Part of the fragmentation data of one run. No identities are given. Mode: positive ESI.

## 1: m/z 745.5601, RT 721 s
  745.560; 100
  633.436; 21
  743.594; 7
  634.442; 6
  239.056; 5
  521.308; 3
  260.084; 3
  347.226; 2
  223.059; 2
  257.072; 2
  742.460; 2
  449.775; 2
  209.084; 2
  635.438; 2
  743.514; 2
  743.718; 2
  336.214; 2
  621.557; 2
  224.057; 1
  335.212; 1
  349.199; 1
  744.032; 1
  330.247; 1
  539.343; 1
  715.581; 1
  410.283; 1
  741.561; 1
  604.547; 1

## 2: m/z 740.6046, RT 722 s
  239.054; 100
  221.045; 40
  257.065; 30
  241.073; 15
  240.063; 12
  177.050; 11
  222.048; 9
  633.427; 9
  351.182; 8
  195.066; 5
  305.166; 4
  193.056; 4
  211.072; 4
  195.006; 4
  333.164; 4
  307.196; 4
  601.253; 4
  229.218; 4
  587.466; 4
  335.254; 4
  720.837; 3
  313.291; 3
  339.292; 3
  603.553; 3
  190.135; 3

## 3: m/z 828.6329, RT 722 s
  828.633; 100
  391.285; 40
  392.280; 10
  340.207; 9
  480.332; 9
  576.436; 6
  575.440; 5
  262.254; 5
  481.343; 5
  349.252; 4
  410.255; 4
  238.067; 4
  278.139; 4
  552.258; 4
  826.631; 4
  369.211; 4
  452.336; 3
  393.285; 3
  210.073; 3
  622.907; 3
  304.093; 3
  368.204; 3
  337.264; 3
  717.488; 3
  453.339; 3
  522.322; 3
  427.321; 3
  741.457; 3

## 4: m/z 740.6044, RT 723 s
  239.056; 100
  221.045; 21
  195.067; 19
  257.068; 15
  193.046; 14
  240.063; 10
  397.387; 7
  316.206; 5
  306.287; 5
  403.247; 5
  219.134; 4
  682.647; 4
  243.176; 4
  258.082; 4
  530.411; 4
  540.526; 4
  643.398; 3
  363.239; 3
  673.566; 3
  633.450; 3
  272.202; 3
  295.223; 3
  427.350; 3
  461.190; 3
  738.514; 3
  684.633; 3
  499.393; 3
  680.515; 3

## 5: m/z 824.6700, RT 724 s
  391.283; 100
  278.141; 77
  480.333; 53
  322.130; 52
  350.202; 42
  340.143; 40
  304.114; 37
  820.650; 34
  452.339; 34
  392.282; 31
  323.133; 28
  279.083; 27
  294.128; 27
  232.129; 25
  210.080; 25
  368.204; 24
  575.419; 22
  611.464; 22
  499.348; 20
  386.210; 20
  610.471; 18
  254.151; 18
  716.498; 18
  438.946; 17
  279.145; 16
  351.214; 16
  228.079; 16
  538.343; 16

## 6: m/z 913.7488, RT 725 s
  551.264; 100
  639.280; 74
  631.251; 32
  552.267; 32
  911.554; 23
  830.582; 23
  394.224; 20
  913.737; 19
  632.254; 18
  910.537; 18
  524.359; 15
  811.645; 14
  599.506; 12
  741.595; 12
  798.627; 12
  895.743; 12
  581.210; 11
  770.622; 11
  896.730; 11
  785.614; 11
  447.339; 11
  911.727; 11
  587.428; 10
  640.292; 10
  910.729; 10
  690.501; 10
  638.263; 10
  607.251; 10

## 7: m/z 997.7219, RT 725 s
  939.755; 100
  940.766; 68
  909.667; 32
  785.623; 32
  337.249; 24
  445.232; 22
  716.646; 21
  762.512; 21
  767.605; 21
  994.722; 20
  941.777; 20
  923.760; 19
  677.470; 19
  531.375; 18
  430.259; 17
  447.346; 17
  603.514; 17
  679.537; 17
  804.970; 17
  639.196; 16
  867.504; 16
  569.175; 15
  731.581; 15
  615.436; 15
  994.651; 15
  585.429; 15
  586.410; 15
  763.529; 15

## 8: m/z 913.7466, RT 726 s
  551.266; 100
  639.277; 56
  631.256; 52
  552.268; 52
  913.756; 40
  741.600; 32
  911.730; 26
  632.253; 26
  811.637; 25
  640.281; 22
  910.557; 19
  909.566; 19
  633.263; 18
  671.524; 18
  771.609; 17
  607.255; 16
  600.515; 16
  911.662; 15
  783.617; 15
  911.584; 13
  672.518; 13
  746.521; 12
  669.526; 12
  296.079; 12
  895.738; 12
  559.395; 12
  831.573; 11
  605.323; 11

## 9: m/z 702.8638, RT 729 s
  226.953; 100
  562.484; 19
  218.924; 12
  301.216; 11
  198.048; 11
  561.479; 10
  362.935; 10
  446.831; 9
  412.025; 9
  184.068; 9
  332.844; 9
  493.778; 9
  465.248; 9
  362.778; 9
  227.957; 8
  494.711; 8
  521.119; 8
  463.210; 8
  256.917; 8
  302.923; 7
  268.255; 7
  400.841; 7
  565.895; 7
  510.775; 7
  296.873; 6
  690.639; 6
  564.529; 5
  405.945; 5

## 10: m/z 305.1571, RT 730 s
  305.158; 100
  236.892; 33
  215.896; 17
  259.877; 15
  259.185; 15
  223.863; 15
  172.108; 12
  212.879; 11
  243.898; 11
  230.869; 10
  215.128; 9
  289.175; 8

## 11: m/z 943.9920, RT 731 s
  682.635; 100
  943.996; 84
  683.639; 42
  531.252; 19
  664.618; 18
  617.739; 18
  274.972; 17
  282.277; 17
  261.161; 16
  293.839; 16
  578.971; 15
  647.628; 14
  355.248; 13
  551.529; 13
  687.220; 13
  488.781; 13
  455.046; 13
  684.637; 12
  925.715; 12
  623.346; 12
  256.157; 12
  300.287; 12
  400.400; 11
  420.208; 11
  681.639; 11
  622.363; 11
  531.331; 10
  617.771; 10

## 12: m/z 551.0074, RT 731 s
  545.965; 100
  453.953; 83
  378.461; 72
  377.462; 67
  385.460; 61
  538.278; 59
  471.986; 58
  253.161; 53
  435.466; 50
  166.941; 49
  509.991; 49
  480.953; 49
  441.748; 48
  451.457; 43
  374.107; 42
  441.498; 39
  454.980; 39
  424.986; 37
  390.974; 37
  360.017; 35
  372.880; 35
  455.327; 34
  334.777; 33
  367.445; 33
  524.026; 32
  392.829; 31
  228.049; 30
  368.806; 30

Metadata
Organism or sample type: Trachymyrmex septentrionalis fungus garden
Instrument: maXis
Extract: dichloromethane/methanol
Method: C18 reversed phase, ESI, maXis Q-TOF
Material: fungus garden
Data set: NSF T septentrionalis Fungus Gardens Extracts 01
